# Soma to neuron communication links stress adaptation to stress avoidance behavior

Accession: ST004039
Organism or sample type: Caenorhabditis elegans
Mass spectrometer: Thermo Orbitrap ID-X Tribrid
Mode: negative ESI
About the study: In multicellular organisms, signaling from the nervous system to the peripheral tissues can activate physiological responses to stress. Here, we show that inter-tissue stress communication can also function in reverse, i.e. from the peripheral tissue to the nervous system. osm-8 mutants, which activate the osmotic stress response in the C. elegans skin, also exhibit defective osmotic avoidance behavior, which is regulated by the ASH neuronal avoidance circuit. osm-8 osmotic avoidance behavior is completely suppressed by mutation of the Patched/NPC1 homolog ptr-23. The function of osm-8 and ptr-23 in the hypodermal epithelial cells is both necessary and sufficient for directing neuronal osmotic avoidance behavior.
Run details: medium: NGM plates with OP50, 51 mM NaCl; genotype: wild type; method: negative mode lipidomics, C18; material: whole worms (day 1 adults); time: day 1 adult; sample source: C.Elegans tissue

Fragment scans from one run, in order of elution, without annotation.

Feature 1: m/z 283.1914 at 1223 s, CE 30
[283.198,9]
[283.264,1000]

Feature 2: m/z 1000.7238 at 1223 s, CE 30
[107.005,1000]
[278.951,837]
[355.401,994]
[360.201,769]
[604.745,949]

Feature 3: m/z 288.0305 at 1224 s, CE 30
[59.014,1000]
[203.973,149]
[227.973,161]
[228.981,51]

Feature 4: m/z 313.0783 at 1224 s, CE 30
[59.014,384]
[91.022,1000]
[295.229,135]

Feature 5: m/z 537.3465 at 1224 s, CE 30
[59.014,849]
[154.140,310]
[477.326,1000]
[513.998,299]

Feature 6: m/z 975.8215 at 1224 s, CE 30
[120.144,765]
[125.362,899]
[135.000,1000]
[153.280,743]
[176.889,782]

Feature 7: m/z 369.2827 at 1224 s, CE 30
[59.014,770]
[79.895,590]
[99.009,1000]
[109.127,613]

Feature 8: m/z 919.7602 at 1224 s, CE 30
[102.089,894]
[106.116,969]
[254.942,936]
[555.536,1000]

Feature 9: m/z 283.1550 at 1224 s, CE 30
[283.264,1000]

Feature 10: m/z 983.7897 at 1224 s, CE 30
[128.995,77]
[267.233,1000]
[268.237,317]
[281.250,164]
[282.252,78]
[378.276,67]
[577.250,73]

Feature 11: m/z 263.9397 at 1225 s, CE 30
[53.172,1000]
[53.352,828]
[59.014,980]
[78.548,961]
[133.078,894]

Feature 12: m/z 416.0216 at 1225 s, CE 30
[59.014,1000]
[73.035,248]
[157.127,245]
[188.095,211]
[317.905,226]
[383.400,252]
